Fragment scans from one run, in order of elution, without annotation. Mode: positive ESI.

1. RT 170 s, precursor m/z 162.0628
strong (>30%): 116.0542 144.0493 162.0594 134.0644 89.0441
medium (5-30%): 107.0541 117.0596 133.0567 106.0697 145.0526
weak (<5%): 105.0498 91.0601 90.0449 79.0601

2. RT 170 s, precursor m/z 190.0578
strong (>30%): 162.0593 144.0492 116.0541 134.0644
medium (5-30%): 148.0436 89.0440 92.0551 163.0630 106.0703 107.0543
weak (<5%): 145.0525 117.0587 133.0560 91.0594

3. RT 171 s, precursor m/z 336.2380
strong (>30%): 206.1216
medium (5-30%): 107.0541 207.1246 149.0645
weak (<5%): 114.0963 171.1530 319.2047 100.0807 162.0596 188.1807 108.0572 318.2200 208.1271

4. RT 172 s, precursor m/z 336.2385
strong (>30%): 206.1214
medium (5-30%): 107.0542 207.1243 149.0643
weak (<5%): 114.0958 100.0808 171.1541 162.0596 319.2053 188.1792 108.0571 208.1287 146.0638 318.2225

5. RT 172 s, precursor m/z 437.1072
strong (>30%): 230.0461
medium (5-30%): 162.0595 282.0321 231.0489 264.0208
weak (<5%): 208.0647 163.0628 190.0535 283.0354 246.0099 191.0743 300.0424 231.1160 158.1010

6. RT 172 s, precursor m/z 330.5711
strong (>30%): 162.0593 282.0317
medium (5-30%): 256.0519 238.0422 264.0211 229.1586 220.0316 163.0633 254.0368 300.0423 210.0479 202.0216 190.0541 228.0582

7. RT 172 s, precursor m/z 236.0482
strong (>30%): 162.0592
medium (5-30%): 144.0494 134.0646 116.0540 107.0549 220.0339 228.0572 210.0472 202.0202 146.0639 148.0441 217.9935 133.0563 161.0501

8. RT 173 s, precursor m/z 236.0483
strong (>30%): 162.0599
medium (5-30%): 144.0494 107.0539 116.0536 134.0657 210.0490 161.0520 228.0589 219.1550 220.0329 163.0633 133.0576 148.0433 178.0555

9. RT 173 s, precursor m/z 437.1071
strong (>30%): 230.0463
medium (5-30%): 162.0596 282.0312 231.0493 191.0743 158.0999 231.1155 264.0215 190.0538
weak (<5%): 208.0632 163.0611 300.0399 435.2952 256.0530

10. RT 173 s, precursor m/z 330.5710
strong (>30%): 162.0594 282.0316
medium (5-30%): 264.0219 256.0526 238.0425 229.1576 163.0615 220.0330 254.0378 300.0433 228.0595 202.0216 246.0123 210.0476

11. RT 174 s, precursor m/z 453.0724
strong (>30%): 282.0322 162.0586 245.1892 264.0220 86.1022
medium (5-30%): 255.1346 256.0518 208.0649 348.1974 136.0789 300.0403 373.1791 280.1260 110.0764

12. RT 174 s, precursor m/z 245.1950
strong (>30%): 86.1019 162.0589 123.1226
medium (5-30%): 238.0411 220.0313 155.1225 202.0202 85.0349 102.0950 84.0854 81.0757 188.0389 144.0492 228.0593

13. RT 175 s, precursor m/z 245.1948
strong (>30%): 86.1016 162.0593
medium (5-30%): 123.1221 155.1225 238.0431 102.0963 210.0480 84.0869 85.0333 228.0572 220.0314 192.0362 144.0486 134.0640

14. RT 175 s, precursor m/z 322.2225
strong (>30%): 278.2259 151.1273 235.1838 280.2046
medium (5-30%): 276.2093 320.1992 279.2302 234.1998 236.2135 280.1693 110.0754 236.1865 146.0631 188.0751

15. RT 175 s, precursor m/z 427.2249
strong (>30%): 213.1272 343.1688 198.0944
medium (5-30%): 70.0704 264.1280 120.0847 162.0580 110.0769 116.0761 214.1259 177.0591 391.1897 195.0930 86.1024

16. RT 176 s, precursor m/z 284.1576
strong (>30%): 214.1012 159.0952 134.1010 162.0587
medium (5-30%): 171.0949 84.0860 120.0846 110.0752 186.1062 156.0726 178.0907 260.1067 185.0995 242.0990

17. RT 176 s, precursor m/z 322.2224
strong (>30%): 151.1275 278.2258 235.1833 280.2050
medium (5-30%): 276.2102 278.1359 279.2288 234.2008 152.1309 280.1684 320.1989 219.1899 188.0750 86.1021

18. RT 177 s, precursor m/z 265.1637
strong (>30%): 177.0589 120.0855 145.0331
medium (5-30%): 149.0638 116.0751 117.0382 103.0599 121.0891 178.0627 146.0357 221.0589 70.0704 162.0587
weak (<5%): 134.0405

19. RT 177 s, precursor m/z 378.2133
strong (>30%): 279.1369 70.0712 216.0920
medium (5-30%): 234.1285 136.0796 286.0983 169.1376 120.0854 218.1065 280.1416 240.0910 86.1013 246.0999 197.1324

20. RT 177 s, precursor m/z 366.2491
strong (>30%): 236.1317 137.0645
medium (5-30%): 100.0814 237.1342 179.0751 110.0770
weak (<5%): 349.2152 114.0967 138.0678 171.1540 250.1457 120.0850 261.1272 162.0599

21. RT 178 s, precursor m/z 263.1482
strong (>30%): 120.0855
medium (5-30%): 116.0754 103.0594 70.0710 145.0325 177.0609 121.0886
weak (<5%): 221.0589 93.0751 117.0372 149.0644 203.0499 247.0746 91.0603

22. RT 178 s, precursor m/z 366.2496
strong (>30%): 236.1319 137.0638
medium (5-30%): 237.1373 100.0812 179.0770 138.0676 84.0860 110.0763 190.1272 171.1527
weak (<5%): 120.0868 114.0958 348.2326 175.0870

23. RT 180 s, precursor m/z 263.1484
strong (>30%): 120.0855
medium (5-30%): 116.0755 103.0588 121.0889
weak (<5%): 70.0713 93.0751 158.0646 117.0770 91.0611 177.0601 175.0904

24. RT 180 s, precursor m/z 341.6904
strong (>30%): 162.0591 110.0757
medium (5-30%): 163.0621 116.0760 86.1019 190.0551 137.0636 136.0818 120.0858 70.0705 147.0576 84.0872 156.0787 178.0541

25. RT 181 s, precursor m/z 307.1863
strong (>30%): 112.0915 70.0714 170.1003 137.0638
medium (5-30%): 221.0471 156.0857 110.0764 203.0381 264.2127 146.0665 130.0704 150.0613 128.0754 175.1271

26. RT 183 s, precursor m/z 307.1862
strong (>30%): 70.0713 112.0921 137.0643
medium (5-30%): 170.1004 130.0711 84.0872 156.0831 110.0757 128.0759 146.0658 203.0404 155.0750 150.0588
weak (<5%): 264.2090

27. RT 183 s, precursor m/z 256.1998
strong (>30%): 238.1841 220.1734
medium (5-30%): 239.1875 221.1768
weak (<5%): 122.1009 225.0589 108.0866 96.0865 124.1154 192.1788 110.1002 107.0903 237.1046 93.0757

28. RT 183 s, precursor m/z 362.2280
strong (>30%): 165.0955 137.1006 239.1316 95.0910 85.0341 139.0800
medium (5-30%): 155.1113 183.1055 330.1230 109.1061 348.1332 144.1066 201.1163 197.0856

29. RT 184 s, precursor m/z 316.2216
strong (>30%): 102.0965 123.1208
medium (5-30%): 239.1539 81.0753 115.0431 110.0759 116.0763 128.1103 84.0862 211.1593 180.1055 170.0638 173.1333 150.0975

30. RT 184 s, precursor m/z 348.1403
strong (>30%): 330.1230 132.0493 244.1119
medium (5-30%): 331.1270 206.1225 133.0542 248.1439 105.0634 329.1156 313.0958 176.0749 70.0717 216.1161 156.0819

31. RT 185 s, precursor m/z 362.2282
strong (>30%): 165.0955 239.1315 137.1010 95.0906 85.0340 109.1064
medium (5-30%): 155.1114 139.0800 144.1066 183.1065 197.0848 229.1117 201.1166 240.1342

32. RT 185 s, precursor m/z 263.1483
strong (>30%): 120.0855
medium (5-30%): 116.0751 103.0593 121.0894 158.0651
weak (<5%): 157.0797 70.0715 175.0905 132.0485 130.0698 190.0531 261.1259 84.0876 244.1005

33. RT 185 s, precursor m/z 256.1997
strong (>30%): 238.1844 220.1730
medium (5-30%): 225.0588 239.1859 112.1170 221.1773 110.0754 124.1149 199.0782 96.0857 95.0914 218.1555 129.1427
weak (<5%): 120.0845

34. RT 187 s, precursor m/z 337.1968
strong (>30%): 112.0909 70.0717 322.1438 162.0593 188.0859 167.0740
medium (5-30%): 207.0699 296.1651 120.0857 137.0646 84.0860 162.1071 130.0927 146.0662

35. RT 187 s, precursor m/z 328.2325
strong (>30%): 215.1426 229.1577
medium (5-30%): 70.0712 86.1017 216.1440 132.0490 169.1365 183.1528 230.1601
weak (<5%): 110.0777 156.0827 98.0650 244.1091 107.0529

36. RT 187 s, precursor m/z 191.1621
strong (>30%): 146.0642 191.1582 128.0541
medium (5-30%): 149.1120 132.0497 147.0668 129.0541 118.0702 91.0595
weak (<5%): 150.1178 122.0641 107.0542 105.0520 163.1294

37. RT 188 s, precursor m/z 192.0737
strong (>30%): 146.0643 128.0536
medium (5-30%): 132.0497 147.0671 118.0693 129.0532
weak (<5%): 91.0597 149.1117

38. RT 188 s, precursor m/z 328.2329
strong (>30%): 229.1579 215.1433 70.0714
medium (5-30%): 86.1025 156.0839 230.1600 84.0863 169.1375 216.1455 110.0764 132.0473 183.1540 116.0744 130.0911

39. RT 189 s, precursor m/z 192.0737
strong (>30%): 146.0643 128.0538
medium (5-30%): 132.0486 147.0679 118.0695
weak (<5%): 129.0544 91.0594 104.0541

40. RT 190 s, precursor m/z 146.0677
strong (>30%): 128.0539 146.0645 129.0508
medium (5-30%): 91.0595 117.0627 118.0686 105.0497 130.0473
weak (<5%): 95.0559 119.0533 103.0583 77.0436 101.0433 75.0302

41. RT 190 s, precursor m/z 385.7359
strong (>30%): 146.0643 192.0690
medium (5-30%): 174.0586 147.0669
weak (<5%): 175.0627 193.0690 128.0537 130.0905 162.0583 120.0851 199.1087 86.1021 84.0868 110.0745

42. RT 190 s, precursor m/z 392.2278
strong (>30%): 279.1368
medium (5-30%): 70.0715 280.1397 86.1020 181.1005 182.0851 183.1525
weak (<5%): 233.1321 211.1494 120.0863 209.0961 146.0650 263.1407 166.0911

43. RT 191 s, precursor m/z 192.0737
strong (>30%): 146.0643 128.0540
medium (5-30%): 132.0487 147.0676 118.0696
weak (<5%): 129.0541 91.0594 104.0544 133.0522 117.0618

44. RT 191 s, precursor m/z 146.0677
strong (>30%): 128.0540 146.0644 129.0507
medium (5-30%): 91.0596 117.0621 105.0495 118.0695 130.0471
weak (<5%): 101.0436 77.0449 95.0546 119.0537 75.0286 103.0592

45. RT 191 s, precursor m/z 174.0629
strong (>30%): 128.0540 146.0644 132.0486
medium (5-30%): 129.0529 104.0539 118.0696 91.0594 147.0682
weak (<5%): 105.0483 117.0619 95.0547 133.0513 130.0485 103.0591

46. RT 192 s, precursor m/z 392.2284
strong (>30%): 216.0914 300.1122 279.1360 240.0906
medium (5-30%): 246.1029 230.1065 70.0717 217.0947 204.0924 241.1436 301.1140 86.1020 268.0852 241.0930

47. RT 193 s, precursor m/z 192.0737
strong (>30%): 146.0644 128.0540
medium (5-30%): 132.0488 147.0678 118.0696
weak (<5%): 129.0543 91.0597 104.0544 133.0521

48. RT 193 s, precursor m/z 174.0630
strong (>30%): 128.0538 146.0646 132.0490
medium (5-30%): 129.0534 91.0594 104.0544 118.0698 147.0671 117.0624
weak (<5%): 105.0492 133.0535 95.0533 103.0600 77.0445

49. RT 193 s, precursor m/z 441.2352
strong (>30%): 357.1837 264.1260 120.0853 198.0950 405.2042
medium (5-30%): 358.1869 246.1160 311.1790 387.1943 230.1214 279.1740 228.1055 210.1151 171.0844

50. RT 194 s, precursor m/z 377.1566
strong (>30%): 243.0911
medium (5-30%): 172.0911 216.0809 244.0934 200.0860 359.1381
weak (<5%): 198.0688 173.0948 217.0816 190.1000 245.0978 99.0489

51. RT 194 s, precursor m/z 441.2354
strong (>30%): 357.1840 198.0955 264.1264 120.0854
medium (5-30%): 405.2033 358.1870 311.1786 246.1151 387.1950 171.0845 228.1051 279.1736 210.1162 230.1221

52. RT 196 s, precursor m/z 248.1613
strong (>30%): 225.0944 155.1225
medium (5-30%): 112.1168 107.0538 226.0983 210.0706 84.0863 131.0538 113.0755 91.0594 182.0767 120.0610 119.0538 156.1251

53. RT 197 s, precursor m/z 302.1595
strong (>30%): 159.0961 132.0851
medium (5-30%): 170.0648 130.0694 144.0852 231.1233 160.0987 142.0694 116.0748 114.0600
weak (<5%): 125.0754 285.1248 186.1048 70.0715

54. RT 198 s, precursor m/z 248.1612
strong (>30%): 225.0945 155.1222
medium (5-30%): 112.1169 210.0712 226.0975 84.0863 113.0757 107.0538 131.0536 120.0614 91.0598 182.0766 119.0536 179.0889

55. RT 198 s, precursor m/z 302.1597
strong (>30%): 159.0962
medium (5-30%): 132.0851 170.0647 130.0701 160.0986 142.0692 114.0598 144.0852 116.0753
weak (<5%): 133.0886 285.1261 161.0632 160.0803 110.0773

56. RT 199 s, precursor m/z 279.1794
strong (>30%): 86.1019 120.0854
medium (5-30%): 191.0750 166.0907 110.0778 163.0803 167.1115 103.0602 84.0857 107.0533
weak (<5%): 121.0891 232.1046 147.0477 173.1022

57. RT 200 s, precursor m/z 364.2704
strong (>30%): 128.1113
medium (5-30%): 206.1211 199.1847 127.1275 220.1358 129.1144 107.0546 198.1998 72.0865 277.1931 110.0763 207.1248 216.2105 347.2364

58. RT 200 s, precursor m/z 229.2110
strong (>30%): 130.0699 149.1003 131.0901 107.0899 145.1058 79.0604 105.0741
medium (5-30%): 91.0588 93.0759 155.1219 107.0543 129.0733 121.0689 137.1021

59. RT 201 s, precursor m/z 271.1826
strong (>30%): 107.0541 150.0721 155.1223 112.1167 191.0743
medium (5-30%): 165.0953 163.0796 84.0867 135.0485 113.0759 206.1212 151.0776 121.0694 148.0561

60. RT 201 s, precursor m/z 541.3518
strong (>30%): 191.0745 377.2572
medium (5-30%): 129.1434 248.1319 192.0776 112.1172 362.2472 378.2612 319.2041 151.0809 303.1737 247.1470 360.2322 155.1223

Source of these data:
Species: Mus musculus
Instrument: impact
Study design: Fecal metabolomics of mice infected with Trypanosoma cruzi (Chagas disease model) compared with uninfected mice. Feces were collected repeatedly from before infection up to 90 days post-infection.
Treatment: Trypanosoma cruzi infection (CL+Luc)
Time: day 10 post-infection
Material: feces
Method: LC-MS C18 positive ESI, maXis Impact
Extract: 50% methanol
Infection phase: post
Latitude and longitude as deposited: 32.84 N, 117.26 W
Health: Chagas disease (infected)
